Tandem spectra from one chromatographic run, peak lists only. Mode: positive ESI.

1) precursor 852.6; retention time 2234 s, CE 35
275.3 <12>, 369.3 <43>, 427.6 <18>, 429.0 <59>, 680.3 <30>, 691.9 <13>, 722.5 <47>, 806.7 <47>, 807.5 <43>, 815.0 <22>, 828.8 <100>, 834.2 <10>, 836.1 <55>

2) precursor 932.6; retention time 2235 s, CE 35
447.3 <90>, 533.2 <71>, 612.7 <57>, 613.6 <100>, 681.0 <42>, 715.1 <13>, 752.0 <76>, 770.2 <12>, 840.6 <17>

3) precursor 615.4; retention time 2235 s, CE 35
207.2 <6>, 209.3 <4>, 221.2 <15>, 273.2 <3>, 287.3 <3>, 289.2 <4>, 297.1 <3>, 311.1 <4>, 363.3 <5>, 387.2 <4>, 389.2 <9>, 411.3 <4>, 417.5 <4>, 429.3 <6>, 465.4 <4>, 505.3 <13>, 509.3 <10>, 523.3 <100>, 541.2 <6>, 557.4 <8>, 579.5 <15>, 597.3 <73>

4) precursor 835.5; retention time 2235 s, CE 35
415.4 <7>, 455.8 <7>, 548.5 <12>, 576.3 <7>, 579.4 <12>, 626.2 <6>, 656.7 <13>, 680.4 <31>, 687.2 <11>, 695.6 <20>, 696.3 <29>, 698.1 <10>, 732.6 <8>, 744.4 <11>, 752.7 <44>, 753.8 <16>, 794.3 <59>, 795.1 <14>, 802.8 <100>, 803.5 <15>, 817.3 <36>, 825.5 <27>

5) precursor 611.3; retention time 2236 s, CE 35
195.2 <16>, 196.2 <9>, 197.2 <4>, 236.2 <9>, 237.2 <6>, 365.2 <8>, 366.2 <10>, 367.2 <10>, 368.3 <5>, 369.3 <6>, 370.2 <10>, 397.2 <43>, 398.2 <73>, 399.2 <95>, 436.1 <9>, 437.2 <11>, 438.2 <12>, 448.2 <26>, 449.2 <81>, 450.2 <100>, 579.2 <45>, 593.2 <7>

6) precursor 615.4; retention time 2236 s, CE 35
203.1 <3>, 207.3 <5>, 209.3 <4>, 221.1 <8>, 223.2 <3>, 237.3 <3>, 247.3 <4>, 261.2 <3>, 287.2 <3>, 289.2 <3>, 387.3 <4>, 389.4 <6>, 417.1 <3>, 429.3 <6>, 457.4 <3>, 505.4 <12>, 509.3 <7>, 523.3 <100>, 541.2 <5>, 557.4 <7>, 579.4 <9>, 597.4 <48>

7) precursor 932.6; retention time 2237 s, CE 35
489.9 <40>, 525.2 <15>, 592.6 <10>, 593.3 <58>, 621.9 <43>, 653.1 <24>, 681.4 <30>, 689.5 <100>, 876.6 <13>, 904.7 <38>, 914.6 <9>

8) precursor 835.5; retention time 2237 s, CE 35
278.2 <9>, 374.2 <8>, 456.5 <7>, 509.5 <9>, 545.5 <8>, 549.0 <21>, 553.9 <26>, 695.0 <9>, 696.3 <20>, 739.4 <9>, 743.8 <22>, 744.6 <12>, 752.8 <51>, 753.6 <14>, 762.0 <25>, 794.4 <42>, 802.8 <100>, 803.7 <15>, 805.0 <13>, 811.9 <19>, 817.2 <20>, 829.4 <11>

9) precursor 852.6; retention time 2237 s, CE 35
383.6 <37>, 410.2 <44>, 434.8 <55>, 667.1 <61>, 792.7 <37>, 793.3 <100>, 802.6 <94>

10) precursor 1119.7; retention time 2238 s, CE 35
427.0 <12>, 485.6 <15>, 553.2 <100>, 617.3 <72>, 868.0 <65>, 1092.4 <23>

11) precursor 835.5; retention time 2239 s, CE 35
455.1 <5>, 499.2 <7>, 509.5 <5>, 530.8 <6>, 673.4 <6>, 678.3 <7>, 680.2 <7>, 682.0 <18>, 696.1 <13>, 696.7 <15>, 739.2 <9>, 744.9 <5>, 752.8 <54>, 753.6 <20>, 785.9 <13>, 794.4 <80>, 795.5 <12>, 803.1 <100>, 804.9 <10>, 817.5 <34>, 818.6 <9>, 822.0 <12>

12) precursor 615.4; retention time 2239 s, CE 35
207.1 <4>, 209.3 <3>, 221.1 <16>, 237.0 <4>, 261.3 <4>, 287.3 <4>, 363.2 <3>, 373.2 <4>, 375.3 <4>, 377.3 <4>, 389.3 <8>, 411.2 <5>, 417.3 <4>, 429.4 <4>, 465.3 <4>, 505.3 <11>, 509.3 <9>, 523.3 <100>, 541.3 <7>, 557.4 <9>, 579.5 <11>, 597.3 <62>

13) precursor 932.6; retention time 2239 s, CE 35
479.3 <54>, 499.5 <14>, 556.9 <20>, 608.1 <18>, 655.2 <33>, 663.5 <30>, 681.7 <15>, 682.6 <28>, 728.9 <33>, 760.4 <11>, 769.0 <19>, 770.0 <20>, 888.2 <100>, 914.0 <33>

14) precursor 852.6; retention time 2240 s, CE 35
307.8 <15>, 548.3 <76>, 556.2 <45>, 622.4 <18>, 651.4 <13>, 667.1 <23>, 738.1 <7>, 763.2 <4>, 764.2 <21>, 777.8 <100>, 817.0 <10>

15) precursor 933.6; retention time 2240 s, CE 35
347.2 <89>, 511.4 <11>, 595.3 <86>, 599.6 <26>, 630.0 <22>, 655.2 <66>, 668.7 <100>, 681.4 <60>, 683.3 <48>, 771.4 <28>, 887.3 <86>, 912.9 <100>, 915.2 <66>

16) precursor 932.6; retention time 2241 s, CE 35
317.4 <38>, 327.5 <47>, 439.1 <58>, 519.1 <16>, 613.5 <34>, 622.4 <34>, 650.2 <19>, 655.0 <100>, 661.4 <21>, 681.4 <54>, 682.2 <16>, 770.5 <17>

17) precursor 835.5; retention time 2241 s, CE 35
337.1 <13>, 380.2 <11>, 642.2 <12>, 682.6 <17>, 692.4 <20>, 696.2 <61>, 704.0 <11>, 715.3 <21>, 739.0 <24>, 744.2 <22>, 752.5 <35>, 753.6 <68>, 760.8 <18>, 785.5 <11>, 786.7 <15>, 794.1 <61>, 795.2 <29>, 803.0 <100>, 803.8 <30>, 817.4 <33>, 818.1 <36>, 825.9 <13>

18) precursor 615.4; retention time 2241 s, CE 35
195.2 <5>, 203.2 <4>, 207.2 <5>, 209.2 <9>, 211.2 <5>, 221.3 <10>, 237.2 <5>, 259.3 <5>, 289.3 <5>, 353.2 <4>, 363.3 <5>, 377.2 <4>, 389.3 <12>, 429.4 <7>, 505.3 <12>, 509.3 <6>, 523.3 <100>, 539.4 <5>, 541.3 <8>, 557.4 <7>, 579.4 <11>, 597.4 <70>

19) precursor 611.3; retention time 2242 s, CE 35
195.2 <14>, 196.2 <9>, 236.3 <6>, 237.2 <5>, 365.2 <6>, 366.2 <14>, 367.3 <10>, 369.2 <11>, 370.2 <8>, 397.2 <39>, 398.2 <72>, 399.2 <87>, 436.3 <8>, 437.2 <9>, 438.1 <13>, 448.2 <26>, 449.1 <69>, 450.2 <100>, 578.1 <8>, 579.2 <41>, 593.2 <8>, 594.2 <4>

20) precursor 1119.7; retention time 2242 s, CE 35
953.7 <100>

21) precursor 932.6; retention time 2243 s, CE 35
313.2 <11>, 372.4 <28>, 453.3 <28>, 504.5 <8>, 591.6 <30>, 601.5 <8>, 605.0 <5>, 653.6 <38>, 654.6 <10>, 681.3 <28>, 683.5 <25>, 707.5 <43>, 769.0 <22>, 770.3 <100>, 796.2 <51>, 849.4 <12>, 888.2 <45>, 914.0 <22>, 914.6 <11>

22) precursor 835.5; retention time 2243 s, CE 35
238.3 <9>, 395.8 <7>, 475.6 <13>, 489.4 <7>, 548.3 <22>, 644.3 <21>, 674.0 <8>, 677.7 <12>, 682.5 <13>, 696.1 <22>, 696.8 <21>, 697.5 <8>, 739.3 <22>, 752.8 <89>, 753.5 <17>, 793.1 <7>, 794.2 <41>, 795.0 <7>, 803.0 <100>, 809.4 <7>, 817.5 <21>, 827.1 <8>

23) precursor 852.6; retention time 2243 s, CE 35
433.7 <29>, 468.1 <29>, 504.2 <16>, 523.4 <30>, 589.3 <48>, 613.1 <12>, 626.1 <18>, 690.4 <100>, 732.1 <8>, 748.5 <17>, 784.1 <64>, 788.3 <51>, 816.2 <22>, 834.7 <23>

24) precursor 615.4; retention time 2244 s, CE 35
207.3 <3>, 211.3 <3>, 221.2 <12>, 233.4 <3>, 249.3 <3>, 259.1 <3>, 261.2 <3>, 285.3 <3>, 287.2 <4>, 289.1 <4>, 311.2 <3>, 375.2 <3>, 389.3 <8>, 429.4 <4>, 457.3 <4>, 487.5 <4>, 505.3 <11>, 509.5 <4>, 523.3 <100>, 557.4 <8>, 579.3 <11>, 597.3 <61>

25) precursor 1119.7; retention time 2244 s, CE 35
725.1 <100>

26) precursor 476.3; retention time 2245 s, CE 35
243.3 <4>, 261.3 <8>, 304.3 <2>, 317.3 <2>, 335.3 <85>, 415.2 <11>, 458.1 <100>

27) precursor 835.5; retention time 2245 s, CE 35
479.2 <11>, 514.2 <11>, 548.4 <39>, 549.9 <10>, 683.4 <9>, 687.2 <11>, 688.0 <16>, 690.7 <10>, 696.4 <41>, 697.1 <12>, 738.8 <25>, 752.7 <46>, 753.4 <13>, 794.0 <40>, 794.8 <40>, 803.0 <100>, 804.1 <31>, 808.6 <9>, 812.6 <9>, 817.7 <50>, 819.0 <19>, 821.2 <12>

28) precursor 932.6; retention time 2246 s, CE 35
491.5 <5>, 509.1 <17>, 631.7 <30>, 646.4 <10>, 654.1 <18>, 655.2 <19>, 681.1 <13>, 733.2 <29>, 752.3 <45>, 764.4 <23>, 768.8 <55>, 770.5 <31>, 914.5 <100>

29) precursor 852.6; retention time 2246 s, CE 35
290.2 <10>, 354.9 <36>, 368.2 <31>, 510.5 <12>, 534.3 <62>, 540.6 <41>, 548.1 <100>, 589.2 <12>, 612.4 <25>, 722.4 <27>, 738.0 <6>, 760.5 <28>, 772.0 <29>, 773.4 <23>, 806.4 <8>, 807.1 <10>, 835.1 <54>

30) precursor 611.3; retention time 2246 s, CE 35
195.2 <15>, 196.2 <10>, 197.2 <7>, 236.2 <5>, 237.2 <5>, 365.3 <6>, 366.2 <8>, 367.2 <7>, 368.2 <6>, 369.2 <4>, 370.3 <7>, 397.2 <33>, 398.2 <71>, 399.3 <72>, 436.3 <8>, 437.1 <9>, 438.0 <9>, 448.2 <24>, 449.1 <70>, 450.2 <100>, 579.3 <45>, 593.2 <8>

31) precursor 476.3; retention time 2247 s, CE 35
243.4 <3>, 261.3 <7>, 304.4 <2>, 335.3 <87>, 415.1 <11>, 433.2 <2>, 458.2 <100>

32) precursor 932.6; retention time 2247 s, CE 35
333.3 <75>, 384.6 <45>, 431.2 <30>, 463.2 <65>, 487.6 <58>, 493.6 <45>, 602.9 <11>, 608.5 <12>, 647.3 <82>, 655.3 <31>, 734.3 <24>, 769.4 <39>, 770.4 <100>, 788.5 <77>, 878.2 <66>, 894.3 <74>

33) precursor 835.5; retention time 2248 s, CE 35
373.8 <9>, 455.0 <11>, 548.4 <32>, 560.1 <9>, 566.3 <9>, 584.4 <12>, 682.4 <36>, 696.2 <55>, 696.9 <38>, 739.0 <34>, 743.8 <25>, 752.9 <69>, 753.8 <18>, 760.8 <14>, 794.4 <100>, 795.0 <28>, 802.8 <75>, 803.5 <50>, 808.9 <11>, 814.0 <10>, 817.5 <29>, 826.7 <15>

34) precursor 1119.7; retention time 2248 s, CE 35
408.1 <56>, 527.2 <28>, 656.1 <20>, 784.5 <100>, 839.3 <100>

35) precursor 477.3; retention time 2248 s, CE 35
182.2 <2>, 219.2 <5>, 244.4 <4>, 261.2 <2>, 262.3 <3>, 313.4 <14>, 315.1 <2>, 317.2 <64>, 318.2 <10>, 320.9 <4>, 335.3 <9>, 336.3 <59>, 338.2 <43>, 338.8 <11>, 347.2 <5>, 349.3 <100>, 358.4 <4>, 396.3 <4>, 416.3 <7>, 457.3 <3>, 459.2 <81>

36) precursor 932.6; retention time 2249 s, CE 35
384.2 <25>, 402.5 <9>, 430.2 <10>, 494.6 <17>, 513.1 <29>, 608.4 <14>, 611.2 <25>, 655.5 <8>, 681.4 <29>, 683.6 <23>, 734.3 <28>, 770.0 <46>, 791.1 <100>, 798.6 <27>, 817.5 <65>, 843.8 <19>, 875.4 <27>, 914.4 <22>

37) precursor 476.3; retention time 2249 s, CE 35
243.3 <4>, 261.2 <8>, 304.4 <3>, 335.3 <94>, 415.2 <10>, 458.1 <100>

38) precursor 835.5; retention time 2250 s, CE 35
362.0 <9>, 472.3 <12>, 547.9 <15>, 548.9 <14>, 571.5 <15>, 696.3 <93>, 697.4 <10>, 715.6 <13>, 740.2 <24>, 743.8 <18>, 745.0 <18>, 752.8 <52>, 753.5 <28>, 761.3 <10>, 782.0 <27>, 789.4 <9>, 794.3 <70>, 802.8 <100>, 803.5 <21>, 811.8 <15>, 816.9 <17>, 818.4 <9>

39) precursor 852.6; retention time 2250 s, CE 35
294.1 <43>, 315.1 <24>, 430.9 <28>, 478.1 <8>, 505.6 <8>, 577.1 <17>, 642.6 <100>, 673.5 <15>, 684.9 <22>, 690.5 <9>, 691.1 <10>, 705.2 <15>, 723.5 <23>, 735.9 <53>, 754.9 <14>, 788.0 <12>, 798.9 <6>, 810.3 <11>, 833.6 <13>

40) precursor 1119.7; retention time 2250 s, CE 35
682.7 <100>, 795.8 <55>

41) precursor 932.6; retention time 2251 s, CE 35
361.1 <5>, 560.6 <25>, 581.7 <8>, 632.5 <14>, 651.9 <19>, 681.4 <100>, 689.1 <30>, 706.3 <36>, 714.9 <23>, 770.2 <11>, 808.2 <5>, 829.2 <19>, 840.6 <18>

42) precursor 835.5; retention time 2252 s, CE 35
493.9 <8>, 514.0 <10>, 548.5 <17>, 575.6 <9>, 682.6 <23>, 696.3 <37>, 696.9 <10>, 738.9 <10>, 752.9 <60>, 759.9 <13>, 763.1 <9>, 772.9 <12>, 780.4 <9>, 789.0 <12>, 794.3 <25>, 795.1 <22>, 798.5 <11>, 802.2 <23>, 803.0 <100>, 804.3 <27>, 817.3 <12>, 821.2 <22>

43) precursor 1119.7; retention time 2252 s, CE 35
375.1 <20>, 710.4 <64>, 909.5 <100>, 990.4 <34>

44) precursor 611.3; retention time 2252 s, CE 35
195.1 <14>, 196.2 <8>, 236.2 <5>, 237.2 <5>, 365.2 <5>, 366.3 <10>, 367.2 <12>, 368.1 <7>, 369.1 <9>, 370.2 <10>, 397.3 <46>, 398.2 <81>, 399.3 <88>, 436.4 <8>, 437.3 <10>, 438.2 <13>, 448.2 <23>, 449.2 <84>, 450.2 <100>, 578.3 <6>, 579.4 <44>, 593.4 <5>

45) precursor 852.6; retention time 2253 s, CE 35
255.0 <3>, 392.9 <6>, 475.7 <3>, 502.6 <3>, 537.6 <6>, 548.0 <100>, 562.3 <5>, 593.9 <7>, 595.6 <6>, 690.1 <16>, 707.1 <12>, 730.9 <8>, 760.3 <9>, 774.3 <9>, 806.1 <3>, 808.3 <8>, 822.5 <6>, 834.2 <13>

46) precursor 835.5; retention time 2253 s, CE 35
415.4 <15>, 548.3 <12>, 555.7 <16>, 575.5 <9>, 682.7 <28>, 696.1 <43>, 697.1 <14>, 698.2 <14>, 708.3 <12>, 711.9 <12>, 747.1 <24>, 752.9 <100>, 773.0 <28>, 785.3 <11>, 794.4 <15>, 795.3 <17>, 802.8 <65>, 803.6 <66>, 811.0 <9>, 817.3 <21>, 818.4 <15>, 821.5 <13>

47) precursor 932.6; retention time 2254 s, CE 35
309.3 <24>, 336.6 <51>, 641.2 <55>, 653.1 <85>, 655.4 <100>, 681.1 <11>, 752.5 <69>, 762.6 <33>, 768.5 <60>, 812.3 <26>, 815.3 <30>

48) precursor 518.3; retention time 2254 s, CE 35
184.2 <100>, 500.3 <55>

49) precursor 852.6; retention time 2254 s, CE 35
284.0 <24>, 339.3 <43>, 399.2 <39>, 422.5 <10>, 547.2 <17>, 556.2 <39>, 580.7 <28>, 591.3 <37>, 611.1 <41>, 614.3 <20>, 638.2 <30>, 677.1 <51>, 690.3 <24>, 722.4 <31>, 765.2 <15>, 774.2 <50>, 775.7 <21>, 778.2 <63>, 802.7 <49>, 815.9 <6>, 833.7 <20>, 834.4 <100>

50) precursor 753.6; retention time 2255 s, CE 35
313.5 <24>, 325.5 <16>, 369.7 <11>, 429.4 <32>, 458.3 <36>, 493.8 <42>, 503.2 <22>, 519.4 <28>, 549.3 <37>, 612.6 <8>, 621.1 <32>, 623.2 <100>, 626.9 <58>, 640.4 <30>, 720.3 <16>, 735.3 <62>, 736.3 <41>

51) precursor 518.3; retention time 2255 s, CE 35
184.2 <100>, 500.3 <56>

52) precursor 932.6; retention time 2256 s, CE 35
353.4 <79>, 492.7 <24>, 608.4 <97>, 621.3 <21>, 622.4 <62>, 654.4 <21>, 655.3 <12>, 681.6 <63>, 690.5 <100>, 851.5 <17>

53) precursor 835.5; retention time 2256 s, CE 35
337.1 <19>, 454.8 <7>, 456.3 <5>, 473.8 <6>, 548.2 <12>, 568.3 <5>, 642.3 <15>, 678.3 <7>, 682.5 <12>, 683.6 <7>, 696.2 <58>, 723.2 <8>, 738.9 <21>, 753.0 <57>, 760.4 <10>, 785.5 <6>, 794.3 <32>, 803.0 <100>, 804.0 <15>, 818.5 <12>, 821.9 <29>, 826.3 <6>

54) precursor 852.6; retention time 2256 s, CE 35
264.2 <7>, 308.2 <25>, 548.0 <89>, 563.2 <47>, 594.3 <45>, 595.4 <25>, 601.4 <27>, 616.7 <39>, 673.2 <8>, 773.6 <46>, 791.3 <89>, 808.8 <24>, 835.2 <100>

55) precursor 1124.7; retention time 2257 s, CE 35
995.6 <8>, 1038.7 <3>, 1066.5 <100>, 1096.5 <3>, 1106.6 <25>

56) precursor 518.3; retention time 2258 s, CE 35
184.1 <100>, 500.3 <56>

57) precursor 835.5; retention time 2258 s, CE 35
500.4 <5>, 548.6 <15>, 553.5 <5>, 611.6 <8>, 624.8 <8>, 678.2 <5>, 680.8 <6>, 688.1 <12>, 696.7 <57>, 722.7 <7>, 730.0 <5>, 738.6 <6>, 753.1 <31>, 794.3 <44>, 803.0 <100>, 803.9 <20>, 811.5 <7>, 817.1 <11>, 817.8 <11>, 819.1 <13>, 821.2 <11>, 825.9 <9>

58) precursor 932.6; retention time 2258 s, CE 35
322.8 <100>, 391.1 <59>, 681.3 <100>, 752.6 <30>, 830.5 <80>, 842.4 <55>, 873.4 <25>, 874.3 <61>, 875.0 <75>, 914.6 <40>

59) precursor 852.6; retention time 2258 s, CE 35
295.5 <17>, 409.7 <27>, 448.2 <15>, 475.9 <19>, 477.3 <9>, 548.4 <56>, 561.4 <8>, 575.2 <10>, 577.9 <32>, 632.5 <7>, 711.0 <26>, 712.9 <19>, 720.1 <100>, 749.5 <35>, 770.4 <58>, 791.5 <15>, 805.8 <39>, 834.3 <49>

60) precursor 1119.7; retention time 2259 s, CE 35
439.3 <24>, 566.4 <75>, 682.3 <27>, 907.1 <100>, 970.6 <48>, 1073.6 <21>

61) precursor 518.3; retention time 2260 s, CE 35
184.2 <100>, 500.3 <52>

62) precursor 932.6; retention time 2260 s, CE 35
493.4 <38>, 505.2 <59>, 507.6 <43>, 594.5 <27>, 620.3 <100>, 655.5 <27>, 670.5 <32>, 681.4 <49>, 741.9 <53>, 752.2 <31>, 770.3 <42>, 771.6 <29>, 785.1 <9>, 888.4 <46>, 896.4 <62>

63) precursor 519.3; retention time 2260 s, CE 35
184.1 <100>, 185.2 <18>, 500.3 <17>, 501.3 <54>

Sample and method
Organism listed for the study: Spinacia oleracea
Instrument: LTQ-FT (Thermo Fisher Scientific)
Sample: organism: Spinacia oleracea; cultivar: Nihon; tissue: leaf
Project: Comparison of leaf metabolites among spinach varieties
